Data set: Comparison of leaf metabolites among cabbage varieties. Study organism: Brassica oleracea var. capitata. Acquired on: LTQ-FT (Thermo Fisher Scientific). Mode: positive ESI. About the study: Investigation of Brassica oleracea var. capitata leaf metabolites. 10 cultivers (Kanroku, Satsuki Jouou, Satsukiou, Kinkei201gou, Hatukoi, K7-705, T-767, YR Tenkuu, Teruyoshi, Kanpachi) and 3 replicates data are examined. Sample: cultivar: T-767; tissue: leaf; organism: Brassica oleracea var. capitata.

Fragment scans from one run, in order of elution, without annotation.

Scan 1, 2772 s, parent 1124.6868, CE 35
mz 863.4657 abund 2
mz 994.6685 abund 6
mz 995.6438 abund 7
mz 1037.7075 abund 3
mz 1038.6503 abund 4
mz 1065.6399 abund 75
mz 1066.6147 abund 100
mz 1095.4963 abund 2
mz 1096.5927 abund 3
mz 1105.6487 abund 15
mz 1106.6516 abund 24

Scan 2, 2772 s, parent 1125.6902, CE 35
mz 995.5500 abund 3
mz 996.5979 abund 6
mz 1039.6044 abund 4
mz 1066.5554 abund 33
mz 1067.5850 abund 100
mz 1097.6128 abund 4
mz 1106.7817 abund 7
mz 1107.6780 abund 22

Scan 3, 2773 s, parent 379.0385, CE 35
mz 309.9291 abund 28
mz 310.9353 abund 100

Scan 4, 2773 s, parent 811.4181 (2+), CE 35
mz 666.2193 abund 16
mz 667.0372 abund 5
mz 680.2274 abund 62
mz 681.0464 abund 14
mz 722.8734 abund 14
mz 723.5616 abund 5
mz 728.0522 abund 7
mz 736.7449 abund 100
mz 737.4725 abund 36
mz 788.3593 abund 18
mz 789.1879 abund 7
mz 793.1340 abund 5
mz 793.8284 abund 7
mz 994.3893 abund 3
mz 1065.4927 abund 9
mz 1066.5402 abund 8
mz 1067.4473 abund 3
mz 1164.5413 abund 11
mz 1165.5391 abund 15
mz 1166.7230 abund 6
mz 1221.3932 abund 4
mz 1222.5886 abund 7

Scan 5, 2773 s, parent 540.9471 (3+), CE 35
mz 283.2649 abund 2
mz 404.9317 abund 3
mz 491.3405 abund 22
mz 498.1225 abund 2
mz 509.7936 abund 12
mz 522.6347 abund 2
mz 525.6490 abund 2
mz 680.1264 abund 7
mz 736.6601 abund 100
mz 808.3329 abund 3
mz 1177.6469 abund 2

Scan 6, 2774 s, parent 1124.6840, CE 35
mz 863.4648 abund 2
mz 899.5267 abund 2
mz 994.7784 abund 7
mz 995.6826 abund 7
mz 1037.6650 abund 2
mz 1038.6846 abund 4
mz 1065.6907 abund 77
mz 1066.6345 abund 100
mz 1095.6140 abund 3
mz 1096.6621 abund 5
mz 1105.6885 abund 17
mz 1106.6472 abund 26

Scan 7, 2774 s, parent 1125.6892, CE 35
mz 864.4486 abund 2
mz 899.4556 abund 2
mz 995.7571 abund 7
mz 996.7140 abund 7
mz 1038.6313 abund 3
mz 1039.6470 abund 4
mz 1065.9154 abund 13
mz 1066.6997 abund 95
mz 1067.6564 abund 100
mz 1096.6536 abund 4
mz 1097.7397 abund 5
mz 1106.6189 abund 23
mz 1107.6836 abund 24

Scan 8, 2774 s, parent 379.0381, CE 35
mz 309.9962 abund 33
mz 310.9632 abund 100

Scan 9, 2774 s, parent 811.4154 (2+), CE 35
mz 666.0743 abund 15
mz 680.1447 abund 57
mz 680.9828 abund 15
mz 722.7423 abund 15
mz 727.7269 abund 5
mz 728.4626 abund 4
mz 736.6359 abund 100
mz 737.5496 abund 26
mz 788.1659 abund 24
mz 789.0313 abund 4
mz 793.2621 abund 8
mz 794.0746 abund 5
mz 801.7108 abund 5
mz 994.4067 abund 5
mz 995.4836 abund 4
mz 1065.4467 abund 8
mz 1066.5823 abund 7
mz 1164.5076 abund 18
mz 1165.5583 abund 15
mz 1166.5601 abund 6
mz 1221.6195 abund 6
mz 1222.5598 abund 7

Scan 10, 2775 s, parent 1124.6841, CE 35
mz 864.4723 abund 2
mz 994.4845 abund 3
mz 995.6472 abund 8
mz 1038.6814 abund 5
mz 1065.7303 abund 54
mz 1066.6348 abund 100
mz 1067.6621 abund 2
mz 1096.6548 abund 4
mz 1105.8442 abund 12
mz 1106.7048 abund 28

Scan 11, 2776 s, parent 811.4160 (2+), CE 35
mz 308.1325 abund 3
mz 666.1292 abund 18
mz 679.8312 abund 36
mz 680.4787 abund 50
mz 722.7100 abund 15
mz 723.5176 abund 5
mz 728.0450 abund 7
mz 736.3026 abund 73
mz 737.0158 abund 100
mz 738.0020 abund 5
mz 788.1927 abund 27
mz 789.1130 abund 8
mz 793.5084 abund 18
mz 801.7959 abund 5
mz 994.4890 abund 6
mz 1065.4712 abund 11
mz 1066.4919 abund 8
mz 1164.5547 abund 18
mz 1165.5975 abund 16
mz 1166.6455 abund 4
mz 1221.6249 abund 8
mz 1222.6462 abund 5

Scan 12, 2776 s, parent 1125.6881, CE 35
mz 995.6514 abund 5
mz 996.7216 abund 7
mz 1038.6696 abund 3
mz 1039.6604 abund 3
mz 1066.6206 abund 74
mz 1067.6411 abund 100
mz 1096.6700 abund 2
mz 1097.6136 abund 4
mz 1106.6095 abund 15
mz 1107.7145 abund 25

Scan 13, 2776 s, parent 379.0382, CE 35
mz 310.1368 abund 41
mz 311.0181 abund 100

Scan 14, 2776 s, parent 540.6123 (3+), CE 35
mz 327.2043 abund 9
mz 341.0159 abund 6
mz 404.7628 abund 5
mz 456.1719 abund 2
mz 467.9146 abund 3
mz 470.3766 abund 2
mz 491.6275 abund 11
mz 498.5160 abund 5
mz 510.0016 abund 3
mz 522.6161 abund 4
mz 523.2746 abund 4
mz 529.6768 abund 5
mz 583.1964 abund 3
mz 736.8076 abund 100
mz 737.4595 abund 7
mz 802.4142 abund 2
mz 1032.6007 abund 2
mz 1065.2726 abund 2
mz 1165.7107 abund 3

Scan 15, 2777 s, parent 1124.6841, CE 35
mz 863.5416 abund 2
mz 994.5642 abund 8
mz 995.6542 abund 7
mz 1037.6823 abund 3
mz 1038.7472 abund 4
mz 1065.6537 abund 83
mz 1066.6150 abund 100
mz 1095.5785 abund 3
mz 1096.7134 abund 4
mz 1105.6356 abund 21
mz 1106.6021 abund 26

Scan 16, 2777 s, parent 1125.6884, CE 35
mz 864.6090 abund 2
mz 995.6335 abund 7
mz 996.6414 abund 5
mz 1038.5396 abund 3
mz 1039.5536 abund 4
mz 1066.0276 abund 12
mz 1066.7292 abund 66
mz 1067.6494 abund 100
mz 1096.5875 abund 3
mz 1097.6447 abund 4
mz 1106.6836 abund 18
mz 1107.6616 abund 25

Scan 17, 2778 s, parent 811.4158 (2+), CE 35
mz 666.2075 abund 13
mz 667.1102 abund 4
mz 680.1973 abund 50
mz 681.0887 abund 12
mz 722.9929 abund 14
mz 727.7838 abund 5
mz 728.6345 abund 4
mz 736.6849 abund 100
mz 737.5338 abund 18
mz 788.1838 abund 16
mz 788.9766 abund 6
mz 793.5341 abund 12
mz 802.1512 abund 4
mz 994.3749 abund 3
mz 995.4046 abund 3
mz 1065.4242 abund 6
mz 1066.5436 abund 7
mz 1164.5063 abund 11
mz 1165.5708 abund 14
mz 1166.5840 abund 4
mz 1221.5752 abund 5
mz 1222.5519 abund 8

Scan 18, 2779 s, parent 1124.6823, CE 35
mz 994.5798 abund 5
mz 995.5659 abund 7
mz 1037.6498 abund 2
mz 1038.7065 abund 4
mz 1065.6260 abund 73
mz 1066.5920 abund 100
mz 1095.5569 abund 2
mz 1096.7371 abund 3
mz 1105.6704 abund 16
mz 1106.6471 abund 25

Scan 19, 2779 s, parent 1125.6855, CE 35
mz 864.6586 abund 2
mz 995.6343 abund 7
mz 996.6172 abund 7
mz 1038.6115 abund 3
mz 1039.6621 abund 4
mz 1065.9330 abund 13
mz 1066.6971 abund 90
mz 1067.6377 abund 100
mz 1096.7224 abund 3
mz 1097.6577 abund 4
mz 1106.6398 abund 21
mz 1107.7069 abund 27

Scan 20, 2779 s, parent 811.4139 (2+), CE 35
mz 308.3297 abund 2
mz 666.1429 abund 11
mz 679.7784 abund 24
mz 680.5038 abund 29
mz 722.6222 abund 10
mz 723.4344 abund 4
mz 728.1287 abund 3
mz 736.6182 abund 100
mz 737.4882 abund 12
mz 788.0882 abund 16
mz 788.9916 abund 3
mz 793.6320 abund 9
mz 801.7595 abund 6
mz 994.4050 abund 3
mz 995.5227 abund 2
mz 1065.4380 abund 5
mz 1066.4945 abund 3
mz 1164.4990 abund 15
mz 1165.5635 abund 12
mz 1166.5400 abund 2
mz 1221.6229 abund 6
mz 1222.5742 abund 5

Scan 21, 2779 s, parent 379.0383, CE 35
mz 310.0108 abund 31
mz 310.9813 abund 100

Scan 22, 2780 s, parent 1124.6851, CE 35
mz 864.6207 abund 2
mz 994.6332 abund 5
mz 995.6152 abund 7
mz 1037.6367 abund 3
mz 1038.6550 abund 4
mz 1065.6548 abund 61
mz 1066.6313 abund 100
mz 1095.5636 abund 2
mz 1096.5917 abund 4
mz 1105.6475 abund 13
mz 1106.6566 abund 23

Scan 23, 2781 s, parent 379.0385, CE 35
mz 310.0036 abund 33
mz 310.9745 abund 100

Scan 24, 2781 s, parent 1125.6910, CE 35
mz 995.5574 abund 8
mz 996.6215 abund 7
mz 1038.6526 abund 4
mz 1039.6157 abund 4
mz 1065.9883 abund 17
mz 1066.6580 abund 81
mz 1067.5906 abund 100
mz 1068.7557 abund 2
mz 1096.6677 abund 3
mz 1097.7585 abund 4
mz 1106.6578 abund 21
mz 1107.6853 abund 24

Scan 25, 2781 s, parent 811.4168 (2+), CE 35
mz 456.2279 abund 3
mz 611.5367 abund 3
mz 666.2282 abund 12
mz 680.1779 abund 53
mz 680.9892 abund 18
mz 722.8211 abund 16
mz 727.8552 abund 5
mz 728.6126 abund 5
mz 736.7147 abund 100
mz 737.4885 abund 30
mz 788.3450 abund 20
mz 788.9485 abund 6
mz 793.7004 abund 12
mz 801.9670 abund 4
mz 1065.4677 abund 6
mz 1066.5085 abund 7
mz 1164.5513 abund 15
mz 1165.6239 abund 16
mz 1166.5906 abund 6
mz 1221.6045 abund 6
mz 1222.6166 abund 7
mz 1223.6584 abund 4

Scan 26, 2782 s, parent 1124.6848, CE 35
mz 863.5164 abund 3
mz 994.5706 abund 8
mz 995.6558 abund 7
mz 1037.6370 abund 3
mz 1038.7354 abund 3
mz 1065.6653 abund 100
mz 1066.6388 abund 100
mz 1095.6827 abund 4
mz 1096.7783 abund 4
mz 1105.6531 abund 22
mz 1106.5796 abund 25

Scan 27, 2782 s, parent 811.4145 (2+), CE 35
mz 666.1443 abund 13
mz 667.0242 abund 4
mz 680.2276 abund 51
mz 722.6951 abund 12
mz 727.9840 abund 8
mz 736.6785 abund 100
mz 737.4769 abund 24
mz 788.2067 abund 12
mz 789.0867 abund 6
mz 793.2171 abund 6
mz 794.0651 abund 7
mz 801.8063 abund 3
mz 994.4531 abund 4
mz 995.3593 abund 3
mz 1065.4529 abund 6
mz 1066.3938 abund 4
mz 1164.5433 abund 14
mz 1165.5402 abund 12
mz 1166.6094 abund 5
mz 1221.5876 abund 5
mz 1222.5460 abund 5
mz 1223.6444 abund 4

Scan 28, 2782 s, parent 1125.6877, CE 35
mz 865.5325 abund 2
mz 995.6729 abund 3
mz 996.6431 abund 7
mz 1039.6875 abund 3
mz 1066.0973 abund 10
mz 1066.8898 abund 44
mz 1067.6901 abund 100
mz 1097.7439 abund 3
mz 1106.7579 abund 10
mz 1107.6595 abund 32

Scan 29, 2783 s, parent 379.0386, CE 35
mz 309.9835 abund 30
mz 311.0229 abund 100

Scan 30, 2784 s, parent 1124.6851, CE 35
mz 994.5023 abund 2
mz 995.5927 abund 7
mz 1038.6168 abund 4
mz 1065.6654 abund 31
mz 1066.6399 abund 100
mz 1067.5844 abund 2
mz 1096.7295 abund 4
mz 1105.8398 abund 9
mz 1106.6508 abund 22
